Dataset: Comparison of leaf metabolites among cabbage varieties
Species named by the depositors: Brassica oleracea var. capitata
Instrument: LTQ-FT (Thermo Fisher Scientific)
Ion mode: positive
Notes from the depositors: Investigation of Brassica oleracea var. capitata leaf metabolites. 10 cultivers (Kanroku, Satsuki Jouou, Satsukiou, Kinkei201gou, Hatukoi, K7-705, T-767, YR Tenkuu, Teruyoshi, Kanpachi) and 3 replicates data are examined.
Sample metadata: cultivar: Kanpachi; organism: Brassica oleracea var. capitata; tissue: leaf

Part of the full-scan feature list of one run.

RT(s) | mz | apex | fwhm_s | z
12 | 609.238 | 5.3e4 | 7 | -
15 | 307.998 | 1.5e5 | 13 | -
15 | 378.035 | 1.2e5 | 10 | -
15 | 540.612 | 1.0e5 | 7 | -
15 | 811.401 | 8.8e4 | 7 | -
35 | 376.038 | 7.1e4 | 19 | -
40 | 265.954 | 6.4e4 | 15 | -
43 | 235.180 | 3.1e5 | 16 | 1
43 | 609.271 | 1.8e5 | 14 | -
43 | 378.036 | 1.1e5 | 9 | 1
43 | 311.001 | 9.2e4 | 17 | -
46 | 376.038 | 9.1e4 | 15 | -
56 | 235.180 | 2.3e5 | 7 | -
61 | 810.399 | 1.4e5 | 19 | 1
61 | 376.038 | 1.1e5 | 6 | 1
61 | 810.875 | 1.1e5 | 19 | -
61 | 540.612 | 9.4e4 | 8 | 3
61 | 818.414 | 8.1e4 | 18 | 2
61 | 265.954 | 6.7e4 | 10 | -
61 | 609.302 | 6.3e4 | 21 | -
63 | 810.416 | 7.7e5 | 18 | 2
63 | 308.001 | 5.8e5 | 12 | 1
63 | 610.284 | 4.8e5 | 21 | -
63 | 311.995 | 1.8e5 | 13 | 1
63 | 311.001 | 9.5e4 | 13 | -
63 | 267.951 | 6.2e4 | 16 | -
63 | 625.276 | 5.3e4 | 19 | 1
66 | 265.954 | 5.5e4 | 17 | -
70 | 609.269 | 5.4e4 | 8 | -
87 | 378.035 | 6.5e4 | 17 | -
92 | 311.995 | 1.5e5 | 9 | 1
92 | 376.038 | 9.2e4 | 28 | -
92 | 378.036 | 8.6e4 | 12 | 1
92 | 309.004 | 8.3e4 | 8 | 1
92 | 540.612 | 6.3e4 | 6 | -
92 | 265.954 | 5.2e4 | 9 | -
106 | 376.038 | 6.4e4 | 8 | -
115 | 540.612 | 6.7e4 | 9 | 3
117 | 810.416 | 7.0e5 | 8 | 2
117 | 308.001 | 6.2e5 | 11 | 1
117 | 609.258 | 1.5e5 | 14 | -
117 | 810.399 | 1.2e5 | 12 | -
117 | 376.038 | 1.1e5 | 17 | -
117 | 810.374 | 1.1e5 | 12 | 2
117 | 611.288 | 8.6e4 | 14 | -
117 | 236.184 | 6.0e4 | 57 | -
117 | 818.415 | 5.9e4 | 6 | 2
117 | 265.954 | 5.6e4 | 8 | -
117 | 1361.264 | 5.6e4 | 6 | 1
117 | 267.951 | 5.6e4 | 16 | -
132 | 235.180 | 2.2e5 | 14 | -
134 | 311.995 | 1.2e5 | 14 | -
134 | 376.038 | 8.9e4 | 11 | 1
137 | 308.001 | 7.4e5 | 14 | 1
137 | 235.181 | 3.2e5 | 6 | -
137 | 376.039 | 1.1e5 | 9 | 1
137 | 311.002 | 9.7e4 | 11 | -
137 | 265.954 | 6.7e4 | 18 | -
137 | 540.613 | 6.2e4 | 10 | 3
137 | 609.238 | 5.7e4 | 15 | -
151 | 308.002 | 4.0e5 | 11 | 1
151 | 378.036 | 6.8e4 | 6 | -
155 | 810.417 | 7.7e5 | 14 | 2
155 | 235.180 | 2.9e5 | 12 | 1
155 | 810.374 | 1.2e5 | 7 | 2
155 | 810.901 | 1.2e5 | 7 | 2
155 | 376.038 | 1.0e5 | 5 | -
155 | 818.415 | 7.0e4 | 14 | -
155 | 540.613 | 5.5e4 | 11 | 3
163 | 810.939 | 6.0e4 | 22 | -
163 | 236.184 | 5.7e4 | 14 | -
174 | 307.998 | 1.0e5 | 14 | 1
174 | 609.269 | 8.2e4 | 23 | -
174 | 307.994 | 7.2e4 | 15 | -
175 | 308.001 | 8.1e5 | 24 | 1
175 | 235.180 | 3.2e5 | 18 | -
175 | 1101.699 | 2.8e5 | 24 | 1
175 | 311.995 | 1.9e5 | 24 | -
175 | 609.258 | 1.8e5 | 24 | 1
175 | 810.399 | 1.5e5 | 10 | 2
175 | 810.373 | 1.3e5 | 12 | 2
175 | 376.038 | 1.3e5 | 27 | -
175 | 611.288 | 1.2e5 | 15 | 1
175 | 378.036 | 1.1e5 | 6 | -
175 | 811.921 | 1.1e5 | 22 | -
175 | 818.414 | 7.8e4 | 24 | 2
175 | 540.612 | 7.1e4 | 10 | 3
175 | 810.437 | 7.0e4 | 15 | -
175 | 265.954 | 6.9e4 | 19 | -
175 | 267.951 | 6.1e4 | 24 | -
175 | 235.179 | 5.5e4 | 12 | -
187 | 267.951 | 5.6e4 | 5 | -
195 | 609.281 | 2.0e6 | 9 | 1
195 | 810.416 | 1.0e6 | 7 | 2
195 | 235.180 | 3.6e5 | 18 | 1
195 | 376.038 | 1.3e5 | 12 | 1
195 | 311.001 | 1.2e5 | 7 | -
195 | 309.004 | 1.1e5 | 9 | -
195 | 540.612 | 1.1e5 | 7 | 3
195 | 265.954 | 7.2e4 | 12 | -
195 | 1361.767 | 6.5e4 | 7 | 1
195 | 811.401 | 6.4e4 | 7 | -
195 | 625.277 | 6.3e4 | 7 | 1
195 | 267.951 | 6.0e4 | 11 | -
209 | 309.004 | 8.4e4 | 11 | -
209 | 1361.264 | 5.5e4 | 21 | -
209 | 811.377 | 5.4e4 | 7 | -
215 | 810.416 | 6.5e5 | 19 | 1
215 | 311.995 | 1.4e5 | 9 | 1
215 | 376.038 | 1.1e5 | 25 | -
215 | 378.035 | 8.8e4 | 19 | -
215 | 311.001 | 8.2e4 | 10 | -
215 | 818.414 | 5.7e4 | 21 | 2
215 | 540.612 | 5.1e4 | 14 | -
217 | 307.998 | 1.0e5 | 10 | -
217 | 309.004 | 7.4e4 | 9 | -
220 | 810.918 | 6.3e5 | 19 | 1
220 | 810.374 | 1.6e5 | 10 | 2
220 | 810.399 | 1.4e5 | 12 | 2
220 | 609.270 | 1.3e5 | 9 | 1
222 | 235.180 | 2.9e5 | 15 | -
222 | 378.035 | 1.0e5 | 6 | -
222 | 310.002 | 5.0e4 | 7 | -
229 | 810.416 | 6.8e5 | 7 | 2
229 | 810.900 | 1.4e5 | 8 | 2
229 | 267.951 | 6.1e4 | 7 | -
231 | 308.001 | 3.0e5 | 13 | -
248 | 235.180 | 2.5e5 | 22 | -
248 | 376.038 | 9.0e4 | 14 | 1
248 | 818.414 | 5.1e4 | 19 | -
262 | 311.995 | 7.4e4 | 14 | -
262 | 376.038 | 6.0e4 | 13 | -
268 | 235.180 | 1.6e5 | 5 | -
283 | 235.180 | 2.0e5 | 24 | -
283 | 311.995 | 9.0e4 | 23 | -
283 | 376.038 | 7.6e4 | 15 | -
283 | 378.035 | 6.5e4 | 32 | -
291 | 376.038 | 6.7e4 | 11 | -
294 | 308.002 | 1.6e5 | 9 | -
301 | 308.000 | 5.0e5 | 11 | 1
301 | 235.180 | 2.4e5 | 13 | 1
301 | 311.995 | 1.3e5 | 18 | 1
301 | 378.035 | 7.7e4 | 20 | -
301 | 311.001 | 6.5e4 | 17 | -
301 | 609.269 | 6.0e4 | 9 | -
314 | 235.180 | 2.9e5 | 16 | 1
314 | 376.039 | 1.0e5 | 7 | 1
314 | 309.005 | 7.7e4 | 5 | 1
314 | 267.951 | 5.9e4 | 9 | -
314 | 609.238 | 5.1e4 | 9 | 1
315 | 609.281 | 1.6e6 | 13 | 1
315 | 810.417 | 8.6e5 | 8 | 2
315 | 309.998 | 5.7e5 | 11 | 1
315 | 235.181 | 2.9e5 | 11 | 1
315 | 376.038 | 1.2e5 | 27 | 1
315 | 810.400 | 1.1e5 | 11 | 2
315 | 810.376 | 1.1e5 | 11 | 2
315 | 309.004 | 1.0e5 | 11 | 1
315 | 540.613 | 8.1e4 | 9 | -
315 | 308.004 | 7.4e4 | 11 | -
315 | 818.416 | 7.0e4 | 9 | 2
315 | 265.954 | 6.2e4 | 13 | -
320 | 307.997 | 6.4e4 | 11 | 1
354 | 308.002 | 1.7e5 | 7 | -
369 | 810.416 | 8.7e5 | 8 | 2
369 | 309.998 | 5.9e5 | 5 | -
369 | 610.284 | 5.0e5 | 8 | 1
369 | 235.180 | 3.7e5 | 8 | -
369 | 810.374 | 1.1e5 | 9 | 1
369 | 540.612 | 6.2e4 | 8 | -
376 | 325.117 | 2.1e5 | 11 | -
376 | 325.120 | 8.1e4 | 11 | -
379 | 380.032 | 5.6e4 | 19 | -
382 | 361.152 | 5.8e4 | 8 | -
383 | 276.119 | 4.5e5 | 6 | 1
383 | 618.234 | 3.5e5 | 6 | 1
383 | 381.079 | 3.2e5 | 10 | 1
383 | 494.153 | 2.0e5 | 21 | 1
383 | 723.195 | 1.9e5 | 18 | 1
383 | 276.117 | 1.1e5 | 9 | -
383 | 276.114 | 6.0e4 | 9 | -
383 | 783.216 | 5.3e4 | 19 | -
385 | 1065.311 | 5.3e4 | 11 | -
386 | 458.186 | 2.3e5 | 8 | 1
386 | 685.239 | 1.1e5 | 11 | 1
386 | 343.123 | 6.9e4 | 9 | -
388 | 360.150 | 6.4e5 | 21 | 1
388 | 490.176 | 3.9e5 | 9 | 1
388 | 702.266 | 3.8e5 | 13 | 1
388 | 1044.382 | 1.6e5 | 11 | 1
388 | 360.141 | 8.5e4 | 19 | 1
388 | 1386.496 | 7.3e4 | 9 | 1
388 | 490.161 | 5.3e4 | 11 | -
390 | 503.208 | 7.7e4 | 8 | -
391 | 264.071 | 4.0e5 | 12 | 1
391 | 381.079 | 3.2e5 | 12 | -
391 | 235.181 | 1.4e5 | 10 | 1
391 | 489.192 | 7.7e4 | 18 | 1
391 | 606.187 | 7.0e4 | 12 | -
391 | 264.066 | 6.9e4 | 12 | -
